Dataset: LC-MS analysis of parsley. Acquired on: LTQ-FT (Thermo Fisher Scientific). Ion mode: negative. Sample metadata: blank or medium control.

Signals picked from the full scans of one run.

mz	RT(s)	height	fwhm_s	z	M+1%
1105.485	4388	1.0e4	16	-	-
613.696	4388	1.0e4	34	-	-
921.243	4388	9.3e3	16	-	-
518.094	4388	7.8e3	32	-	-
368.505	4388	7.8e3	12	-	-
611.610	4388	6.9e3	32	-	-
749.430	4388	6.5e3	29	-	-
960.972	4388	6.0e3	32	-	-
541.123	4388	5.9e3	34	-	-
516.236	4388	5.8e3	32	-	-
708.228	4388	5.2e3	56	-	-
1118.887	4388	5.2e3	23	-	-
564.279	4388	5.2e3	25	-	-
276.378	4388	4.1e3	22	-	-
483.182	4388	4.1e3	25	-	-
251.257	4388	3.2e3	17	-	-
287.048	4391	3.2e4	39	1	22
690.941	4391	1.6e4	12	-	-
502.509	4391	7.4e3	23	-	-
552.764	4391	6.5e3	14	-	-
690.955	4391	5.8e3	25	-	-
559.890	4391	5.4e3	29	-	-
522.229	4391	4.5e3	12	-	-
325.156	4391	4.2e3	23	-	-
503.165	4391	3.8e3	24	-	-
251.063	4391	3.4e3	27	-	-
251.069	4393	5.3e4	16	-	-
706.231	4393	1.1e4	51	-	-
648.072	4393	3.1e3	12	-	-
503.137	4395	3.0e3	7	-	-
690.905	4398	6.1e3	19	-	-
1105.456	4398	3.4e3	14	-	-
1139.439	4400	5.8e3	16	-	-
293.175	4400	4.6e3	19	-	-
311.168	4400	3.4e3	50	-	-
251.071	4403	6.0e5	11	-	-
492.126	4403	1.0e4	201	1	20
490.129	4409	8.5e3	179	-	-
421.262	4420	4.4e3	77	-	-
251.071	4422	5.3e4	23	-	-
614.165	4428	3.1e3	56	-	-
330.980	4430	4.6e4	32	1	8
394.976	4430	2.9e4	34	1	8
494.123	4435	2.9e3	141	1	21
252.075	4443	3.9e3	54	-	-
690.919	4451	2.8e3	65	-	-
614.153	4451	2.7e3	24	-	-
421.262	4465	4.0e3	63	-	-
303.200	4489	4.6e3	52	1	18
435.242	4503	3.1e3	304	1	19
614.137	4508	2.9e3	30	-	-
690.903	4508	2.6e3	11	-	-
552.138	4519	3.5e3	408	-	-
421.263	4530	4.4e3	60	-	-
614.133	4536	3.1e3	16	-	-
690.903	4541	2.9e3	41	-	-
407.283	4547	3.3e3	179	-	-
690.890	4555	2.8e3	39	-	-
614.154	4569	3.3e3	41	-	-
690.921	4572	2.8e3	36	-	-
251.071	4583	7.8e3	22	-	-
550.141	4594	4.4e3	474	-	-
614.144	4594	3.2e3	52	-	-
269.131	4605	3.9e3	39	1	17
405.268	4621	5.2e3	251	-	-
690.925	4638	2.9e3	33	-	-
421.263	4643	4.7e3	105	-	-
614.149	4643	3.0e3	11	-	-
690.919	4654	2.9e3	33	-	-
614.174	4663	2.9e3	28	-	-
251.071	4665	5.8e3	39	-	-
311.169	4668	2.8e3	72	-	-
407.283	4671	3.1e3	25	-	-
552.737	4674	2.7e3	11	-	-
614.180	4685	3.2e3	19	-	-
552.751	4690	2.8e3	44	-	-
690.938	4693	2.9e3	25	-	-
614.168	4693	2.8e3	47	-	-
421.262	4696	4.6e3	55	-	-
251.071	4698	4.7e3	97	-	-
407.283	4704	3.2e3	58	-	-
614.158	4707	2.9e3	17	-	-
690.926	4707	2.7e3	28	-	-
690.946	4726	2.7e3	17	-	-
317.215	4743	4.4e3	61	1	17
391.288	4745	3.2e3	91	-	-
405.268	4751	5.5e3	116	-	-
614.163	4756	3.1e3	19	-	-
435.242	4756	2.7e3	119	-	-
614.141	4773	3.1e3	11	-	-
614.116	4781	2.7e3	14	-	-
614.130	4784	2.9e3	19	-	-
405.268	4787	6.3e3	86	1	24
614.142	4812	3.0e3	30	-	-
251.071	4820	3.8e3	187	-	-
614.122	4834	2.7e3	14	-	-
690.897	4845	2.7e3	14	-	-
403.252	4851	5.1e3	730	-	-
690.885	4851	2.8e3	33	-	-
614.141	4864	3.2e3	22	-	-
391.288	4864	3.2e3	140	1	26
552.716	4873	2.8e3	24	-	-
445.976	4875	6.4e3	38	-	-
690.896	4875	3.5e3	27	-	-
380.976	4880	6.9e4	35	1	7
444.972	4883	6.4e4	35	-	-
407.283	4891	3.6e3	203	-	-
391.288	4897	2.9e3	27	-	-
614.133	4907	3.2e3	52	-	-
690.904	4907	2.7e3	71	-	-
614.143	4913	2.9e3	38	-	-
690.893	4916	2.6e3	22	-	-
421.263	4929	7.1e3	214	-	-
407.283	4952	3.3e3	22	-	-
614.121	4952	3.1e3	17	-	-
614.150	4960	3.2e3	63	-	-
614.162	4965	3.0e3	47	-	-
476.979	4976	3.6e3	33	-	-
407.283	4979	3.2e3	200	-	-
614.141	4990	2.8e3	47	-	-
391.288	5004	3.3e3	102	-	-
614.118	5004	2.8e3	8	-	-
614.149	5028	3.1e3	27	-	-
690.916	5028	3.0e3	36	-	-
380.976	5042	2.7e3	49	-	-
614.146	5056	2.7e3	17	-	-
786.445	5061	3.8e3	16	-	-
785.450	5061	2.9e3	19	-	-
552.744	5075	2.7e3	30	-	-
688.949	5081	4.1e3	99	1	16
421.263	5094	8.8e3	261	1	25
614.144	5100	3.5e3	14	-	-
690.909	5100	3.0e3	17	-	-
357.247	5103	5.1e3	186	-	-
492.126	5108	5.3e3	33	-	-
490.129	5108	5.0e3	25	-	-
786.445	5108	4.9e3	11	1	39
785.451	5108	3.6e3	11	-	-
614.129	5108	2.9e3	16	-	-
690.898	5116	2.8e3	16	-	-
784.448	5122	6.0e3	33	-	-
614.167	5122	3.7e3	33	-	-
690.938	5122	3.2e3	36	-	-
552.753	5122	2.9e3	22	-	-
614.159	5135	3.3e3	36	-	-
690.928	5135	3.2e3	41	-	-
552.744	5135	2.7e3	60	-	-
614.139	5155	2.7e3	27	-	-
614.168	5166	2.8e3	11	-	-
690.922	5182	2.7e3	22	-	-
325.184	5193	4.1e3	115	-	-
786.444	5199	4.0e3	11	1	53
690.941	5199	2.8e3	30	-	-
784.448	5218	6.5e3	16	1	45
492.127	5218	4.5e3	16	-	-
690.929	5221	3.2e3	25	-	-
614.166	5221	3.0e3	41	-	-
614.134	5237	3.0e3	22	-	-
690.905	5237	3.0e3	22	-	-
690.891	5243	3.1e3	14	-	-
784.448	5248	6.0e3	16	1	44
490.129	5248	4.4e3	16	-	-
492.126	5248	3.9e3	16	-	-
614.159	5253	3.1e3	35	-	-
690.926	5253	2.6e3	22	-	-
552.746	5256	2.7e3	30	-	-
421.263	5267	4.7e3	170	-	-
490.130	5278	4.9e3	16	-	-
614.154	5289	3.2e3	16	-	-
690.922	5289	2.9e3	16	-	-
694.956	5294	6.7e3	120	-	-
630.960	5297	2.8e3	117	-	-
614.168	5297	2.8e3	16	-	-
453.271	5319	7.0e3	334	-	-
526.976	5333	5.6e3	30	-	-
614.150	5338	3.6e3	62	-	-
614.173	5344	3.1e3	30	-	-
389.273	5359	3.0e3	400	-	-
494.969	5370	1.0e5	47	1	10
430.973	5370	9.9e4	45	-	-
690.914	5373	3.7e3	32	-	-
1105.445	5373	2.6e3	36	-	-
431.977	5378	7.4e3	47	-	-
407.283	5381	4.7e3	187	-	-
614.186	5402	3.0e3	16	-	-
690.957	5402	2.7e3	27	-	-
614.154	5410	3.3e3	30	-	-
614.164	5421	3.2e3	53	-	-
391.288	5429	3.8e3	430	-	-
690.938	5437	3.3e3	97	-	-
614.173	5445	3.5e3	49	-	-
552.751	5450	3.1e3	68	-	-
421.263	5456	3.6e3	460	-	-
614.163	5456	3.5e3	16	-	-
397.254	5461	3.9e3	105	-	-
391.288	5464	4.1e3	49	-	-
614.150	5464	3.7e3	16	-	-
690.917	5464	3.1e3	22	-	-
552.736	5464	3.0e3	8	-	-
407.283	5469	4.8e3	103	-	-
325.184	5469	4.2e3	100	-	-
804.506	5483	3.8e3	13	1	44
854.488	5483	3.4e3	16	1	63
784.448	5485	1.4e4	13	1	46
492.127	5485	6.8e3	11	-	-
490.129	5485	4.1e3	11	-	-
1078.768	5485	3.6e3	11	1	77
570.198	5485	3.5e3	13	-	-
794.477	5485	3.4e3	11	-	-
550.141	5485	3.4e3	11	-	-
1088.796	5485	2.7e3	11	1	56
614.162	5491	3.9e3	19	-	-
359.262	5496	3.8e3	84	-	-
552.759	5496	3.0e3	24	-	-
690.948	5499	3.7e3	40	-	-
614.178	5499	3.4e3	16	-	-
403.252	5510	4.0e3	486	1	25
690.922	5510	3.5e3	11	-	-
614.154	5510	3.4e3	22	-	-
391.288	5518	3.9e3	22	-	-
407.265	5526	3.7e3	196	-	-
391.288	5529	3.9e3	19	-	-
784.448	5534	2.2e4	11	1	41
1078.768	5534	7.4e3	11	1	63
490.129	5534	7.4e3	11	-	-
492.127	5534	7.3e3	11	-	-
854.488	5534	6.5e3	11	1	39
804.506	5534	5.7e3	11	1	47
1088.797	5534	5.6e3	11	1	73
794.477	5534	4.9e3	11	-	-
570.198	5534	4.3e3	11	-	-
550.141	5534	3.8e3	11	-	-
552.720	5534	3.7e3	21	-	-
494.124	5534	3.2e3	11	-	-
620.180	5534	3.2e3	13	-	-
1348.942	5534	3.2e3	27	-	-
789.592	5534	3.2e3	13	-	-
552.138	5534	2.9e3	11	-	-
520.467	5534	2.7e3	780	1	44
407.283	5542	5.5e3	119	-	-
614.142	5542	3.5e3	16	-	-
690.908	5542	3.1e3	19	-	-
552.738	5572	2.9e3	19	-	-
271.228	5572	2.8e3	92	-	-
614.163	5582	3.4e3	24	-	-
614.170	5588	2.9e3	16	-	-
407.265	5593	4.2e3	59	-	-
614.144	5607	3.1e3	22	-	-
614.153	5615	3.5e3	27	-	-
454.274	5623	2.7e3	46	-	-
271.228	5626	3.5e3	57	-	-
614.133	5628	3.6e3	11	-	-
690.896	5628	3.6e3	21	-	-
552.722	5628	3.6e3	21	-	-
552.703	5634	2.7e3	22	-	-
690.914	5655	3.6e3	22	-	-
614.145	5658	3.8e3	38	-	-
552.734	5658	2.7e3	30	-	-
391.288	5661	4.0e3	132	-	-
381.260	5661	2.9e3	40	-	-
789.594	5669	2.9e3	110	-	-
690.899	5671	3.7e3	72	-	-
552.721	5671	2.7e3	21	-	-
614.122	5677	3.6e3	13	-	-
690.885	5677	3.3e3	24	-	-
552.711	5677	2.8e3	27	-	-
794.476	5698	4.5e3	11	1	59
614.133	5698	4.2e3	32	-	-
552.727	5698	2.9e3	54	-	-
552.719	5706	3.3e3	45	-	-
271.228	5712	4.1e3	81	-	-
614.154	5712	3.6e3	13	-	-
454.274	5720	2.8e3	13	-	-
614.141	5722	3.4e3	48	-	-
381.260	5733	3.1e3	78	-	-
690.914	5736	2.8e3	13	-	-
391.288	5741	4.5e3	131	-	-
614.110	5752	3.3e3	48	-	-
690.876	5752	2.9e3	43	-	-
454.274	5757	2.6e3	46	-	-
614.122	5762	3.4e3	56	-	-
403.252	5765	3.9e3	83	-	-
381.260	5765	3.2e3	24	1	25
397.254	5768	1.0e4	153	-	-
407.283	5768	9.5e3	185	-	-
690.895	5771	3.3e3	40	-	-
552.718	5776	3.0e3	30	-	-
614.131	5779	3.5e3	40	-	-
454.274	5779	3.2e3	21	1	20
614.123	5787	4.2e3	27	-	-
552.710	5787	2.7e3	46	-	-
614.148	5800	3.2e3	22	-	-
690.919	5806	2.9e3	19	-	-
271.228	5808	1.0e4	67	-	-
614.137	5808	3.3e3	19	-	-
325.184	5811	5.8e3	102	1	29
403.252	5811	5.4e3	86	-	-
690.904	5811	3.1e3	27	-	-
339.236	5811	3.0e3	91	-	-
614.105	5822	3.3e3	13	-	-
690.866	5822	3.0e3	11	-	-
614.117	5824	3.7e3	21	-	-
690.881	5824	3.5e3	11	-	-
647.492	5824	3.3e3	67	-	-
552.708	5824	2.8e3	32	-	-
357.247	5835	3.4e3	282	-	-
679.500	5840	3.2e3	75	1	48
339.236	5840	3.2e3	62	-	-
271.228	5846	1.3e4	40	1	21
614.148	5846	3.7e3	11	-	-
552.735	5846	3.2e3	21	-	-
690.881	5851	3.1e3	11	-	-
614.138	5856	3.2e3	38	-	-
379.244	5862	2.8e3	96	1	20
614.160	5875	4.0e3	24	-	-
690.928	5875	3.4e3	27	-	-
444.245	5881	2.9e3	37	-	-
614.119	5886	3.0e3	8	-	-
552.732	5891	3.0e3	29	-	-
454.274	5897	4.0e3	115	1	20
690.900	5902	3.9e3	29	-	-
552.723	5902	3.3e3	18	-	-
789.602	5902	3.0e3	34	-	-
1381.763	5907	2.8e3	32	-	-
439.284	5910	4.4e3	169	-	-
552.706	5910	2.6e3	29	-	-
614.117	5918	3.4e3	16	-	-
690.880	5918	3.2e3	16	-	-
544.966	5920	1.2e5	58	1	10
480.970	5923	9.4e4	55	1	10
614.136	5925	3.3e3	16	-	-
552.725	5925	2.9e3	18	-	-
690.911	5947	3.6e3	29	-	-
614.141	5949	3.0e3	24	-	-
545.210	5949	2.8e3	143	-	-
470.216	5957	3.8e3	116	-	-
454.274	5960	5.0e3	69	-	-
444.245	5960	2.9e3	24	-	-
614.169	5963	3.5e3	30	-	-
690.946	5963	2.9e3	11	-	-
614.162	5966	3.2e3	24	-	-
552.749	5968	2.8e3	19	-	-
444.245	5984	3.3e3	24	-	-
614.132	5987	3.2e3	13	-	-
552.720	5987	2.8e3	16	-	-
854.489	6006	8.1e3	74	1	49
836.478	6006	3.7e3	36	-	-
1078.769	6008	2.1e4	40	1	71
1088.798	6008	1.9e4	37	1	83
804.506	6008	1.8e4	148	1	57
251.071	6008	1.7e4	7	-	-
893.653	6008	7.1e3	10	-	-
444.245	6008	6.0e3	15	-	-
570.199	6008	5.3e3	73	-	-
614.145	6008	4.8e3	52	-	-
520.216	6008	3.8e3	23	-	-
1033.843	6008	3.8e3	347	-	-
562.516	6008	2.8e3	266	-	-
449.312	6011	4.5e3	47	-	-
1105.440	6011	3.8e3	29	-	-
789.612	6011	3.6e3	18	-	-
797.476	6011	3.5e3	27	-	-
674.489	6011	3.5e3	303	-	-
921.205	6011	2.7e3	34	-	-
285.243	6011	2.6e3	69	-	-
516.222	6013	1.0e4	144	-	-
844.948	6013	4.0e3	55	-	-
408.269	6013	3.9e3	60	-	-
391.288	6013	3.5e3	57	-	-
440.286	6013	3.2e3	20	-	-
357.247	6013	3.1e3	86	-	-
502.473	6013	2.9e3	46	-	-
524.961	6016	5.6e3	25	-	-
845.086	6016	3.3e3	271	-	-
430.974	6016	2.8e3	103	-	-
444.245	6018	1.5e4	13	-	-
548.194	6018	4.3e3	98	-	-
751.780	6018	3.0e3	166	-	-
784.449	6021	2.3e4	85	1	43
431.242	6021	5.7e3	143	-	-
518.467	6021	4.3e3	306	-	-
435.242	6021	4.0e3	65	-	-
412.237	6021	3.5e3	25	-	-
1034.846	6021	3.2e3	55	1	59
944.942	6021	3.1e3	125	-	-
518.093	6021	3.0e3	306	-	-
787.449	6023	7.0e3	60	1	23
967.432	6023	6.8e3	237	-	-
614.127	6023	5.7e3	33	-	-
425.213	6023	4.8e3	108	-	-
846.080	6023	4.2e3	303	-	-
430.248	6023	3.7e3	32	-	-
788.442	6023	3.5e3	32	1	42
741.471	6026	3.1e4	702	-	-
552.705	6026	4.1e3	15	-	-
614.112	6026	3.9e3	20	-	-
479.853	6026	3.5e3	300	-	-
789.585	6026	3.4e3	25	-	-
690.871	6026	3.3e3	12	-	-
799.535	6026	3.1e3	50	1	70
